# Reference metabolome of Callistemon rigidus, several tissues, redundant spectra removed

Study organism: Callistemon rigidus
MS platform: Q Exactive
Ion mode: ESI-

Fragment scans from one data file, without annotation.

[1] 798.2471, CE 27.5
61.988 334
107.014 143
123.009 122
125.025 915
150.033 141
151.004 86
165.055 129
168.007 115
169.014 999
181.051 240
183.029 102
195.066 189
196.074 178
211.098 106
313.057 217
523.147 357
735.251 982
736.256 253

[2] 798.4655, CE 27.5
71.014 57
78.959 41
80.965 157
83.050 40
209.118 965
210.122 81
225.008 46
227.129 139
235.083 49
253.093 101
277.217 999
278.221 97
709.389 68
781.401 40

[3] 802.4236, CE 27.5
61.988 999

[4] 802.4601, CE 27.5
61.988 999

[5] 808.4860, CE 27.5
61.988 999

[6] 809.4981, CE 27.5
63.669 817
71.170 999
131.961 827
187.566 868
375.995 773
377.926 937

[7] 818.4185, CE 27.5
61.988 999

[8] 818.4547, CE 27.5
61.988 999

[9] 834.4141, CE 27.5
61.988 999

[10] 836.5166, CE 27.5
61.988 999

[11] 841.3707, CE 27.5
99.926 122
116.929 999
117.929 54

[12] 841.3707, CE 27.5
99.926 122
116.929 999
117.929 54

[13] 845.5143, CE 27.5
61.988 999
782.518 40

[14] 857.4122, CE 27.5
111.045 53
137.025 134
151.077 277
181.087 47
189.056 56
195.066 999
207.066 832
208.071 65
249.114 95
355.119 265
367.119 221
413.197 400
414.202 49
425.197 190
431.207 122
453.156 88
621.271 959
622.275 183

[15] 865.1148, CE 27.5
125.025 465
151.004 61
151.040 51
153.020 64
175.040 76
177.019 112
178.999 60
199.040 46
217.051 57
230.997 47
275.056 42
285.041 386
303.051 161
383.008 999
384.011 92

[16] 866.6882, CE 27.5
453.337 999
454.341 174

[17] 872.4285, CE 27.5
61.988 999

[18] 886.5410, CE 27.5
103.015 999
129.104 82
207.150 68
242.187 51
295.215 50
782.518 726
783.525 160

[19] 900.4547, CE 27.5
99.926 121
116.929 999
117.929 44

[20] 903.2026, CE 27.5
79.957 69
96.960 999
439.107 612
440.110 71

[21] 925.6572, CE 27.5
455.317 999
456.320 126
469.333 511
470.336 78

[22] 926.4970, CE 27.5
71.098 296
145.030 628
209.118 318
317.129 397
380.317 428
453.338 393
617.385 999

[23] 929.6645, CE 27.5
453.338 999
454.340 111
929.665 998

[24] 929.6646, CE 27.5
66.929 5
315.941 6
453.337 82
454.341 13
569.483 5
929.665 999

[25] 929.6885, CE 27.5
457.333 999
458.337 130
471.349 500
472.353 63

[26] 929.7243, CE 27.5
455.353 999
456.357 154

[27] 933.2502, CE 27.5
79.957 71
96.960 999
439.107 612
440.111 60

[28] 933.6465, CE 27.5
73.029 69
415.321 46
459.312 227
473.327 999
474.331 146

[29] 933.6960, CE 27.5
455.353 999
456.356 155
933.695 987

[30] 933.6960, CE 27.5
455.353 999
456.357 158
933.696 894
